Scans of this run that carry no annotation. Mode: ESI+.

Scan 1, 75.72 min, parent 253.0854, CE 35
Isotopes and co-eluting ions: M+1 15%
mz | height
150.939 | 9999
236.152 | 4847
235.147 | 4255
152.051 | 3419
197.194 | 2905
225.039 | 2434
179.029 | 2275
129.041 | 2201
226.160 | 1716
238.194 | 1634
217.243 | 1294
239.265 | 1264
94.931 | 1044
236.832 | 926
186.118 | 876
212.209 | 808
210.140 | 791
210.970 | 675

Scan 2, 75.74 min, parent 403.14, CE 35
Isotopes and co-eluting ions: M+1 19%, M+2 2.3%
mz | height
388.188 | 9999
373.174 | 4062
342.183 | 747
389.273 | 522
355.183 | 372

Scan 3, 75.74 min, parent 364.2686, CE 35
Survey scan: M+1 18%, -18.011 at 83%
mz | height
346.032 | 9999
347.216 | 2746
304.887 | 2474
135.038 | 1699
149.088 | 1589
320.211 | 1249
122.980 | 879
117.084 | 850
174.926 | 773
107.015 | 759
313.195 | 738
126.996 | 737
259.216 | 649
147.170 | 638
165.198 | 621
112.913 | 588
241.153 | 538
169.110 | 532

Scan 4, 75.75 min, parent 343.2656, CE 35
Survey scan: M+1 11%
mz | height
325.331 | 9999
307.100 | 456

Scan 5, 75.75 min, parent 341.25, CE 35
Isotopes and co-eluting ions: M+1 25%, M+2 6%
mz | height
323.324 | 9999

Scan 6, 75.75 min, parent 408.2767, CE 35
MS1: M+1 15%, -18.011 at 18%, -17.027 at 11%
mz | height
390.374 | 9999
355.059 | 3737
372.871 | 3391
391.406 | 3025
255.158 | 2436
323.369 | 1836
341.223 | 1442
309.242 | 1289
367.219 | 1103
359.035 | 974
368.212 | 965
399.087 | 900
357.061 | 878
314.080 | 875
265.322 | 859
347.933 | 854
295.229 | 789
343.658 | 780

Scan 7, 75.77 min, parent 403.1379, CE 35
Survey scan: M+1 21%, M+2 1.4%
mz | height
388.155 | 9999
373.199 | 3901
389.255 | 1047
342.196 | 607
374.312 | 384
355.130 | 303

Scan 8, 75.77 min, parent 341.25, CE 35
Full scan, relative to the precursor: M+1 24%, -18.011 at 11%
mz | height
323.333 | 9999
247.218 | 634
295.102 | 429
305.310 | 366

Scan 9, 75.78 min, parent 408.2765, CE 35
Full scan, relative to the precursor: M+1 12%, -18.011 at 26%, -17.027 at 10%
mz | height
355.130 | 9999
341.313 | 8710
337.358 | 6474
359.235 | 6225
389.868 | 5302
348.208 | 4287
391.258 | 3928
363.243 | 3447
345.183 | 3195
343.255 | 2876
313.088 | 2420
373.376 | 2116
317.299 | 1960
285.241 | 1897
377.208 | 1778
367.210 | 1765
323.366 | 1705
265.244 | 1688

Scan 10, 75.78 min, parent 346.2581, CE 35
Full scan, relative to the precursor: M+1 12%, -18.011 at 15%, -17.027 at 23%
mz | height
328.278 | 9999
275.301 | 3381
293.345 | 2878
329.100 | 2619
235.185 | 2363
223.238 | 2018
219.206 | 1736
253.317 | 1584
221.121 | 1566
217.137 | 1431
311.258 | 1083
192.869 | 1011
239.072 | 1003
337.089 | 994
211.186 | 900
310.349 | 873
249.266 | 860
122.117 | 770

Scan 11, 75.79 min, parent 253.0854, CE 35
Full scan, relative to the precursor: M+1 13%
mz | height
150.911 | 9999
236.164 | 4880
151.972 | 2250
190.780 | 1258
225.965 | 1256
245.204 | 1181
217.215 | 1102
195.204 | 905
131.037 | 731
251.107 | 723
225.259 | 675
161.064 | 620
239.033 | 550
210.904 | 518
123.105 | 505
113.028 | 468
133.945 | 467
199.199 | 444

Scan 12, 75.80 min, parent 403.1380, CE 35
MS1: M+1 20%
mz | height
388.176 | 9999
373.180 | 4211
342.268 | 774
389.229 | 395
355.249 | 350

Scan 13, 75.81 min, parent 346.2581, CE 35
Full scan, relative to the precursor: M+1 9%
mz | height
328.329 | 9999
293.320 | 6415
275.286 | 6249
241.158 | 4987
297.283 | 4890
329.188 | 4724
211.206 | 3615
310.848 | 3310
197.178 | 3108
235.084 | 2715
279.311 | 2590
243.215 | 2160
161.080 | 1959
310.053 | 1795
269.000 | 1747
266.849 | 1271
185.931 | 1256
250.102 | 1180

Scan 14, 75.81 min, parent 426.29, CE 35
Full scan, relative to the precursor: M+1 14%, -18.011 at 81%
mz | height
408.241 | 9999
370.339 | 2966
391.089 | 2131
395.160 | 1833
280.839 | 1761
389.250 | 1738
209.026 | 1639
317.938 | 1505
385.178 | 1254
299.293 | 1183
171.056 | 1122
245.261 | 1062
354.351 | 1042
399.764 | 1037
377.398 | 979
221.198 | 972
261.170 | 768
411.062 | 766

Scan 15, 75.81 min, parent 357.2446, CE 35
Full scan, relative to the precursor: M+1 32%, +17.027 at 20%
mz | height
341.360 | 9999
251.237 | 1950
310.059 | 546
322.972 | 521
315.306 | 500
313.119 | 500
112.884 | 485
342.274 | 347

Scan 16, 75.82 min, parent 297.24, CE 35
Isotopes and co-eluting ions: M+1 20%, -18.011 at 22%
mz | height
279.197 | 9999
243.077 | 1545
261.042 | 1483
239.071 | 850
251.098 | 719
225.131 | 696
196.933 | 646
288.171 | 360
210.974 | 344

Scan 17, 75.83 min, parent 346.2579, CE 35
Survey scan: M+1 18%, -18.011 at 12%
mz | height
293.342 | 9999
329.169 | 6718
315.009 | 4592
275.090 | 3938
297.256 | 3933
327.768 | 3632
311.142 | 1981
279.200 | 1897
289.362 | 1817
179.126 | 1640
164.954 | 1557
98.964 | 1526
309.290 | 1140
310.045 | 1127
282.966 | 1066
217.072 | 980
267.042 | 937
239.250 | 906

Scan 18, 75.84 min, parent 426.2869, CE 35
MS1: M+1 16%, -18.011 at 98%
mz | height
290.712 | 9999
408.490 | 8725
171.204 | 4677
407.802 | 4587
315.115 | 3723
395.681 | 2793
294.932 | 2719
364.390 | 2695
332.804 | 2331
391.156 | 2077
389.248 | 2026
350.717 | 1892
169.183 | 1367
410.834 | 854

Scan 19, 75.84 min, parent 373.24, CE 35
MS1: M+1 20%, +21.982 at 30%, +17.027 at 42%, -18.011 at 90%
mz | height
355.218 | 9999
281.032 | 3012
345.246 | 2876
357.971 | 2837
341.971 | 2541
283.181 | 2137
265.167 | 2043
222.143 | 1357
301.123 | 1269
329.108 | 1194
358.976 | 1183
356.309 | 1168
285.056 | 1100
330.393 | 1023
320.299 | 998
311.800 | 963
335.232 | 937
337.419 | 825

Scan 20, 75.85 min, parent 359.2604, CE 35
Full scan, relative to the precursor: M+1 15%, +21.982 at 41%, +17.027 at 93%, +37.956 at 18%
mz | height
341.320 | 9999
251.295 | 1412
265.324 | 674
315.286 | 426

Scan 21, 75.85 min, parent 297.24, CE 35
mz | height
279.082 | 9999
261.053 | 1822
243.076 | 1380
239.095 | 843
225.072 | 582
288.053 | 448
221.214 | 355
167.076 | 315

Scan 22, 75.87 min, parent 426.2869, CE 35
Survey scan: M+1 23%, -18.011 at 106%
mz | height
408.095 | 9999
411.140 | 3899
300.171 | 1869
382.109 | 1471
254.117 | 1470
373.011 | 1418
381.162 | 1373
357.217 | 1293
159.185 | 1144
154.997 | 1065
409.686 | 1026
408.971 | 925
395.154 | 878
314.391 | 850
321.110 | 640
267.098 | 601
228.146 | 540
335.894 | 527

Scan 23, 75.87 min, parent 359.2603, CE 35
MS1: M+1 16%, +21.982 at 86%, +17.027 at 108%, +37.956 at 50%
mz | height
341.208 | 9999
251.234 | 2046
327.853 | 483
265.122 | 454
284.871 | 400

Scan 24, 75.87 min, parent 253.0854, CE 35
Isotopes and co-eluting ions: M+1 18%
mz | height
150.956 | 9999
236.105 | 4862
212.075 | 2880
218.148 | 2527
235.295 | 1851
185.100 | 1828
194.183 | 1558
239.189 | 1439
245.162 | 1434
195.223 | 1273
186.202 | 1267
238.004 | 1123
152.102 | 841
149.138 | 816
225.064 | 691
213.139 | 682
198.093 | 680
180.044 | 661

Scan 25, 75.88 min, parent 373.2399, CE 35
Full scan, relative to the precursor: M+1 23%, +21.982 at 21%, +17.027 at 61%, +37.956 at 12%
mz | height
355.226 | 9999
281.201 | 4897
279.228 | 1621
337.133 | 1546
329.242 | 1185
343.227 | 806
211.178 | 704
324.086 | 704
327.992 | 686
173.009 | 655
330.363 | 648
310.043 | 626
304.201 | 561
228.882 | 520
231.109 | 457
342.308 | 422
239.186 | 415
311.309 | 387

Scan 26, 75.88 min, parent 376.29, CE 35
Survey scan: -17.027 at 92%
mz | height
341.304 | 9999
364.709 | 7719
359.199 | 4895
337.228 | 3154
327.036 | 2885
251.891 | 2004
331.093 | 1993
353.221 | 1950
320.854 | 1764
234.864 | 1356
211.153 | 1233
293.123 | 1034
113.041 | 995
144.858 | 865
272.903 | 785
135.158 | 685
172.992 | 604
184.967 | 544

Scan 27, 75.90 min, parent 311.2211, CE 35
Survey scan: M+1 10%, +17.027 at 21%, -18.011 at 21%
mz | height
293.130 | 9999
275.227 | 1185
211.195 | 597
253.128 | 397

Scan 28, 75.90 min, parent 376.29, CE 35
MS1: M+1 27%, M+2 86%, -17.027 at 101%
mz | height
341.291 | 9999
327.126 | 9389
358.795 | 6884
168.961 | 4580
294.926 | 4209
357.990 | 3894
150.934 | 2837
219.908 | 2571
315.960 | 2334
207.113 | 1836
359.700 | 1694
253.011 | 1514
249.209 | 1262
156.990 | 1120
228.967 | 1047
324.955 | 906
291.306 | 835

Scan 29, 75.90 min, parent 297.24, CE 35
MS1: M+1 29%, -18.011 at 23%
mz | height
279.274 | 9999
260.949 | 1772
243.153 | 1516
237.202 | 660
238.971 | 459
225.102 | 360

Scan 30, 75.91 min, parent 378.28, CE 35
mz | height
360.304 | 9999
361.118 | 5947
342.813 | 2292
328.839 | 2035
217.111 | 1839
346.093 | 1575
151.148 | 1113
265.258 | 1048
187.232 | 1034
153.183 | 970
369.071 | 969
287.315 | 961
352.147 | 939
126.971 | 856
347.941 | 818
277.945 | 791
277.230 | 736
192.798 | 718

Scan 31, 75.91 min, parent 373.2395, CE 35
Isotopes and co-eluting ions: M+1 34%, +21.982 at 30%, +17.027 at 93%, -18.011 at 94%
mz | height
355.257 | 9999
279.097 | 3501
364.164 | 2198
206.839 | 1555
243.124 | 1487
265.112 | 1437
285.152 | 1434
282.986 | 914
318.316 | 776
152.924 | 770
256.951 | 754
342.051 | 698
356.322 | 691
233.239 | 669
302.276 | 595
273.245 | 566
286.973 | 549
319.044 | 413

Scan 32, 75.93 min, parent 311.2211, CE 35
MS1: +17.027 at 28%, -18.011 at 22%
mz | height
293.204 | 9999
275.148 | 1495
253.292 | 774
283.071 | 482
235.038 | 433

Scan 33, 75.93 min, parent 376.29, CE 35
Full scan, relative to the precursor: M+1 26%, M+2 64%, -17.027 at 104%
mz | height
341.250 | 9999
358.264 | 7660
359.196 | 3923
208.962 | 1794
327.053 | 1699
192.840 | 1211
212.996 | 1088
225.038 | 774
317.234 | 760
286.133 | 730
248.970 | 658
325.135 | 604
309.022 | 527
254.745 | 521
222.964 | 520
116.945 | 487
316.182 | 443
329.818 | 428

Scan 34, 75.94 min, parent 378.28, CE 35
mz | height
360.403 | 9999
361.240 | 6435
220.090 | 4480
329.095 | 2350
145.177 | 1833
127.061 | 1410
168.997 | 1369
138.860 | 944
332.187 | 929
237.133 | 925
239.042 | 861
346.961 | 657
293.231 | 511

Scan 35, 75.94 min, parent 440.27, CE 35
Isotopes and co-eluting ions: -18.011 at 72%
mz | height
422.335 | 9999
126.927 | 1955
152.940 | 1915
341.240 | 1649
405.077 | 1644
365.781 | 1642
307.055 | 1637
423.310 | 1413
168.790 | 1376
397.367 | 1278
387.844 | 1255
278.209 | 1202
159.050 | 1171
296.901 | 978
380.364 | 978
175.133 | 890
352.351 | 868
173.170 | 833

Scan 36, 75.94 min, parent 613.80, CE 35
mz | height
595.182 | 9999
595.928 | 5336
514.719 | 3928
404.063 | 3657
557.608 | 3589
553.397 | 3525
525.786 | 3457
541.484 | 3386
578.364 | 3274
204.975 | 3271
452.299 | 2649
514.094 | 2411
569.712 | 2362
393.349 | 2162
425.050 | 1725
517.319 | 1714
341.108 | 1344
576.885 | 1339

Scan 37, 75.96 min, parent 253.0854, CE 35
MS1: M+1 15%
mz | height
151.010 | 9999
235.195 | 6899
238.045 | 3300
225.196 | 2330
128.935 | 1857
217.136 | 1766
223.101 | 802
152.051 | 674
185.165 | 620
179.212 | 582
170.171 | 460
145.054 | 447
173.022 | 444
210.009 | 399
182.034 | 380
126.925 | 335
102.992 | 310

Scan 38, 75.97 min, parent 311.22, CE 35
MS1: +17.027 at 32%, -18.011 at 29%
mz | height
293.188 | 9999
275.134 | 1365
253.115 | 727
251.257 | 370

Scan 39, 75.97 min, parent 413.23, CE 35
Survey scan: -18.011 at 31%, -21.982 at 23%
mz | height
395.279 | 9999
243.068 | 3261
271.079 | 2978
211.066 | 2189
367.182 | 1844
340.205 | 1452
313.335 | 1321
269.324 | 1310
240.912 | 1177
273.279 | 1069
297.157 | 1031
323.255 | 982
226.895 | 978
163.942 | 926
184.965 | 851
205.958 | 810
309.194 | 543

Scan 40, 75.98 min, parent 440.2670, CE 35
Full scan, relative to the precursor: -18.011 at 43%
mz | height
421.947 | 9999
296.991 | 4897
423.483 | 4394
181.128 | 3488
329.400 | 3283
399.461 | 3088
397.415 | 2898
407.499 | 2771
298.191 | 2661
211.120 | 2248
255.012 | 1620
403.361 | 1485
325.300 | 1413
380.796 | 1219
281.266 | 1206
359.215 | 881
389.058 | 819

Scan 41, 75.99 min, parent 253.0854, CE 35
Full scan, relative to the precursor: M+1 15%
mz | height
150.993 | 9999
235.209 | 9955
217.103 | 2131
225.129 | 2020
238.178 | 1778
128.953 | 1676
211.254 | 1296
178.941 | 677
166.913 | 657
194.184 | 612
183.080 | 515
164.989 | 500
120.864 | 494
192.839 | 483
169.078 | 482
207.092 | 463
138.983 | 428
234.041 | 420

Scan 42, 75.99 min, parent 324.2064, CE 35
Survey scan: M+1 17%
mz | height
268.221 | 9999
212.151 | 419

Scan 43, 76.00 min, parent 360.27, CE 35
mz | height
342.309 | 9999
275.170 | 3986
293.155 | 3257
235.258 | 2500
310.933 | 2483
343.129 | 2419
341.251 | 1692
324.748 | 1532
329.099 | 1417
243.111 | 1354
251.247 | 1352
253.192 | 1036
265.260 | 998
197.159 | 944
225.206 | 895
148.986 | 891
301.276 | 879
241.259 | 854

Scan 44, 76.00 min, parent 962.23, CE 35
mz | height
899.670 | 9999
857.220 | 8993
926.101 | 6191
849.375 | 5912
817.823 | 5595
924.862 | 5107
824.400 | 3152
883.646 | 2983
535.410 | 2815
943.894 | 2322

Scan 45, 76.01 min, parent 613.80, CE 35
mz | height
595.415 | 9999
442.525 | 6191
604.714 | 5839
535.600 | 4995
551.663 | 4394
580.719 | 4074
578.456 | 4057
391.077 | 3527
586.545 | 2937
273.197 | 2900
577.220 | 2715
283.231 | 2695
597.301 | 2671
596.267 | 2253
451.304 | 2187
509.364 | 2185
367.271 | 2184
251.238 | 2008

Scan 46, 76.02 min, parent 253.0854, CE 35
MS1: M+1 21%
mz | height
151.138 | 9999
235.173 | 4897
211.128 | 1616
167.041 | 1262
171.131 | 1213
239.235 | 981
177.050 | 865
183.165 | 829
217.206 | 801
197.155 | 693
195.123 | 465
129.171 | 390
175.134 | 323

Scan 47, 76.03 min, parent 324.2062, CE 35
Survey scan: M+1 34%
mz | height
268.177 | 9999

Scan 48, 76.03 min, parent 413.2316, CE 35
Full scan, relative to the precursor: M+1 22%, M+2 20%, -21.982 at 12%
mz | height
395.280 | 9999
269.143 | 1930
319.185 | 1490
311.288 | 1467
325.088 | 1247
403.953 | 1002
367.226 | 1001
297.135 | 989
299.140 | 975
283.094 | 906
229.113 | 884
268.035 | 827
243.195 | 803
263.112 | 795
271.259 | 779
257.196 | 768
285.070 | 758
249.087 | 751

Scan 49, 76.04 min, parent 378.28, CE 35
mz | height
360.247 | 9999
361.172 | 5205
283.254 | 3838
147.055 | 2732
342.340 | 2484
304.333 | 2386
154.867 | 2221
289.060 | 1936
343.023 | 1900
262.089 | 1772
337.200 | 1683
177.218 | 1675
332.324 | 1620
329.107 | 1490
168.970 | 1404
142.091 | 1297
289.932 | 1295
291.330 | 1274

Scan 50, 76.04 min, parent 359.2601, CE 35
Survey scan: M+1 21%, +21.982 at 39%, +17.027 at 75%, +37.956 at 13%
mz | height
342.158 | 9999
343.352 | 5605
252.279 | 2033
311.252 | 2032
191.081 | 1706
123.059 | 1501
237.291 | 1355
300.346 | 1250
324.173 | 1112
241.060 | 1061
310.174 | 1049
193.117 | 1009
151.197 | 1007
307.300 | 995
169.076 | 917
235.250 | 884
328.751 | 845
179.947 | 840

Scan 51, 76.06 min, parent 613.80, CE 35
mz | height
479.694 | 9999
309.211 | 7519
574.196 | 6244
268.966 | 5971
209.069 | 4877
557.310 | 4760
469.261 | 4448
514.409 | 3352
578.227 | 3210
478.846 | 2717
516.412 | 1804

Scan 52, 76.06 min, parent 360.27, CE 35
mz | height
342.213 | 9999
343.033 | 4047
275.197 | 2127
311.246 | 1822
293.181 | 1810
325.058 | 1473
255.250 | 815
173.192 | 753
194.784 | 715
251.169 | 660
252.247 | 638
209.210 | 627
149.077 | 626
290.156 | 622
193.052 | 619
333.226 | 618
237.282 | 614
169.155 | 565

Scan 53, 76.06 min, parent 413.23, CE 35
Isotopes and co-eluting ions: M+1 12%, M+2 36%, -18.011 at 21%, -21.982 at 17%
mz | height
395.233 | 9999
319.161 | 3225
265.186 | 2287
291.312 | 1985
377.195 | 1750
182.966 | 1489
176.974 | 1406
257.109 | 1280
166.877 | 1262
327.162 | 1205
398.399 | 1107
144.870 | 1070
301.310 | 959
312.964 | 914
279.164 | 762
404.130 | 761
253.240 | 753
267.890 | 733

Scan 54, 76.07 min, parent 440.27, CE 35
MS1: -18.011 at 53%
mz | height
394.699 | 9999
350.359 | 8534
404.114 | 6938
157.014 | 5917
419.233 | 5903
311.175 | 5810
423.348 | 5317
399.395 | 5229
422.279 | 5214
393.228 | 4138
365.434 | 3955
344.223 | 3672
364.226 | 3645
396.064 | 3012
408.925 | 2885
240.257 | 2812
353.068 | 2783
326.217 | 2693

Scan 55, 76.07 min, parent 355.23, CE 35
mz | height
337.261 | 9999
314.045 | 2761
313.163 | 665
331.168 | 456
319.375 | 392
306.312 | 391
212.999 | 341
327.272 | 312

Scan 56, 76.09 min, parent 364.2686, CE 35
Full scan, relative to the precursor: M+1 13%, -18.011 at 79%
mz | height
346.208 | 9999
328.900 | 3969
355.213 | 2329
119.130 | 2085
266.270 | 1767
314.932 | 1535
215.108 | 1457
141.120 | 1323
305.340 | 1167
149.117 | 1136
326.990 | 1078
132.931 | 931
202.911 | 648
210.885 | 626
157.058 | 567
347.020 | 542
165.021 | 505
248.124 | 503

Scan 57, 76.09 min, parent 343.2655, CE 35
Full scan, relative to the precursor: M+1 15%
mz | height
325.262 | 9999
307.299 | 332

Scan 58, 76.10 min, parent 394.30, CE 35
mz | height
377.371 | 9999
376.239 | 5419
305.280 | 5366
359.092 | 5195
370.891 | 3698
338.244 | 3305
349.205 | 3181
341.403 | 2142
359.756 | 1650
195.033 | 1409
281.056 | 1283
323.379 | 1216
342.797 | 1139
142.907 | 1120
271.252 | 1111
298.289 | 1100
345.088 | 1067
221.201 | 1060

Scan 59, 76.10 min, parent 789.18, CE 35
mz | height
771.352 | 9999
772.289 | 3811
343.344 | 1754
447.365 | 1614
269.237 | 1439
727.342 | 1416
327.253 | 1176
707.950 | 888
297.190 | 806
698.896 | 781
577.322 | 603
507.331 | 446
313.242 | 394
729.839 | 373
630.763 | 360

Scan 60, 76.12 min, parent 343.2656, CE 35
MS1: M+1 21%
mz | height
325.345 | 9999

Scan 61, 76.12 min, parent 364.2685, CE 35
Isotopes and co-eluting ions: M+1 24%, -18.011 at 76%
mz | height
346.363 | 9999
305.009 | 7167
347.353 | 6742
345.717 | 6010
203.084 | 3130
251.135 | 2485
160.975 | 2337
232.035 | 2075
147.158 | 1994
150.894 | 1800
328.743 | 1800
277.243 | 1223
120.968 | 1185
355.355 | 1185
108.968 | 1023
149.077 | 1010
280.352 | 985
236.127 | 886

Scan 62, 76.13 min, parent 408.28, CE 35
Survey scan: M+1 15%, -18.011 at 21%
mz | height
390.312 | 9999
319.237 | 5668
183.162 | 2868
355.218 | 2556
278.961 | 2400
393.397 | 2320
183.951 | 2242
391.134 | 1844
159.031 | 1755
380.125 | 1445
359.687 | 1431
348.228 | 1345
330.902 | 1046
173.036 | 1022
241.027 | 942
271.225 | 939
282.104 | 701

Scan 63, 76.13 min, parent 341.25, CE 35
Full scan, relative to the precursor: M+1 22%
mz | height
323.359 | 9999
231.076 | 467
305.223 | 341

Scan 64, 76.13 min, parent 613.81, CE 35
mz | height
596.395 | 9999
354.188 | 6118
404.346 | 5600
558.103 | 4855
594.903 | 3606
546.612 | 2868
483.541 | 2159
358.241 | 1958
580.947 | 1562
373.225 | 1561
239.217 | 1545
549.484 | 1239
409.445 | 1067
473.176 | 1019
567.455 | 998
315.928 | 956
493.441 | 945
396.387 | 882

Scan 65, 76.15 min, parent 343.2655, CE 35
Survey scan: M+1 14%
mz | height
325.280 | 9999

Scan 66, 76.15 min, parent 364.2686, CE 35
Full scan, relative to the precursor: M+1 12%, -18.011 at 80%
mz | height
346.261 | 9999
347.128 | 4409
304.280 | 2739
328.825 | 2717
154.906 | 2182
148.983 | 1854
305.059 | 1719
182.783 | 1634
273.971 | 1553
279.195 | 1344
220.952 | 1267
322.310 | 1250
137.003 | 1179
300.937 | 1172
230.990 | 1091
223.124 | 1084
124.964 | 941
296.852 | 859

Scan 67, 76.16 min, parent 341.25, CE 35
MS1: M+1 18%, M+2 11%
mz | height
323.274 | 9999
305.310 | 470

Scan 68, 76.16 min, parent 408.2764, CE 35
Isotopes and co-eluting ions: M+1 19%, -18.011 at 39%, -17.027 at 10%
mz | height
390.430 | 9999
372.660 | 3166
337.415 | 2715
355.271 | 2563
323.345 | 2402
359.122 | 1761
299.160 | 1589
389.694 | 1454
391.456 | 1434
318.356 | 1301
313.247 | 1147
367.325 | 923
373.324 | 880
225.214 | 879
376.954 | 868
265.201 | 855
315.213 | 767
266.267 | 747

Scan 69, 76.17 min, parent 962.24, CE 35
mz | height
789.015 | 9999
916.698 | 6821
960.527 | 6547
327.115 | 6161
944.162 | 5947
572.301 | 5761
483.036 | 4233
423.224 | 4218
836.217 | 4018
952.668 | 3466
860.372 | 2805
810.632 | 2749

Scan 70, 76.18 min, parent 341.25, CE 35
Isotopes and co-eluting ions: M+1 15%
mz | height
323.286 | 9999
247.301 | 575
305.245 | 443
135.130 | 301

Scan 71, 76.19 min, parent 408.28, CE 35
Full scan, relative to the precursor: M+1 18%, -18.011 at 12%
mz | height
390.195 | 9999
355.185 | 6616
341.130 | 3628
373.113 | 2978
372.456 | 2893
391.230 | 2529
265.061 | 2075
323.260 | 1772
399.847 | 1767
349.199 | 1766
319.954 | 1510
241.103 | 1463
366.766 | 1012
283.261 | 966
238.991 | 890
295.327 | 867
261.090 | 753
344.738 | 693

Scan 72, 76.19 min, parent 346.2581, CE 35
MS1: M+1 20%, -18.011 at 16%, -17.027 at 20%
mz | height
328.159 | 9999
329.079 | 3955
275.154 | 3554
251.204 | 3049
310.252 | 2438
279.095 | 2012
292.812 | 1891
265.177 | 1781
311.117 | 1776
315.054 | 1649
337.664 | 1247
211.146 | 1182
207.898 | 1117
235.129 | 1082
167.059 | 1053
251.820 | 1043
163.209 | 923
268.818 | 850

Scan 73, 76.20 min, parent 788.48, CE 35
mz | height
771.307 | 9999
313.182 | 2737
753.116 | 2595
595.530 | 1704
339.330 | 1344
359.366 | 1189
534.286 | 1016
627.496 | 992
756.419 | 875
784.429 | 806
529.505 | 789
749.654 | 752
770.089 | 617
494.115 | 570
683.433 | 533
695.846 | 514
751.803 | 430
262.787 | 387

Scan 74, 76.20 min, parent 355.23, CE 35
mz | height
337.326 | 9999
313.932 | 3554
261.098 | 453

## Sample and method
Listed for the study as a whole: food metagenome, blank sample
Acquired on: LTQ-FT (Thermo Fisher Scientific)
Sample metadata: organism: food metagenome; food: Lactic acid bacteria beverages
Data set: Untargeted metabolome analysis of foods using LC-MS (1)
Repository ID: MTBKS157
